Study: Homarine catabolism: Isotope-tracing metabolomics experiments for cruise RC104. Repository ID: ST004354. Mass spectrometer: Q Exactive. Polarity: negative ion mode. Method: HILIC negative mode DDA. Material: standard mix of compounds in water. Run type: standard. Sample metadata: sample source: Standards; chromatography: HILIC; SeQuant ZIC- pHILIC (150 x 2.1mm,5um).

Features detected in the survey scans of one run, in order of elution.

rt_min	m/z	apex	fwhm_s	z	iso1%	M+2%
9.44	65.997	3.9e4	14	-	-	-
9.44	240.946	1.3e4	29	-	-	-
9.44	119.048	1.2e4	18	-	-	-
9.44	125.899	1.1e4	11	-	-	-
9.47	175.062	6.5e4	13	-	-	-
9.47	159.067	6.3e4	10	-	-	-
9.47	88.039	4.9e4	39	-	-	-
9.47	90.008	4.4e4	13	-	-	-
9.47	107.037	3.0e4	23	-	-	-
9.47	156.939	2.5e4	54	-	-	-
9.47	228.089	1.8e4	32	-	-	-
9.47	115.014	1.5e4	24	-	-	-
9.47	92.928	1.4e4	62	-	-	-
9.49	159.886	1.7e4	22	-	-	-
9.49	212.038	1.7e4	29	-	-	-
9.52	322.918	2.1e4	63	-	-	-
9.52	154.086	2.1e4	38	-	-	-
9.52	172.046	1.9e4	14	-	-	-
9.52	114.933	1.2e4	30	-	-	-
9.54	230.037	1.6e4	19	-	-	-
9.54	184.007	1.4e4	22	-	-	-
9.56	96.976	7.3e4	48	-	-	-
9.56	264.928	1.9e4	21	-	-	-
9.56	107.933	1.6e4	17	-	-	-
9.56	304.920	1.4e4	22	-	-	-
9.56	88.003	1.1e4	22	-	-	-
9.58	160.902	1.5e4	56	-	-	-
9.58	154.035	1.5e4	13	-	-	-
9.58	158.071	1.1e4	8	-	-	-
9.58	206.937	1.1e4	8	-	-	-
9.61	131.035	7.2e4	10	-	-	-
9.61	159.067	6.2e4	10	-	-	-
9.61	108.055	4.6e4	6	-	-	-
9.61	198.078	3.8e4	7	-	-	-
9.61	119.060	2.5e4	11	-	-	-
9.61	160.062	1.8e4	17	-	-	-
9.61	191.093	1.5e4	14	-	-	-
9.61	201.077	1.4e4	63	-	-	-
9.63	94.992	4.8e4	10	-	-	-
9.63	212.123	1.6e4	74	-	-	-
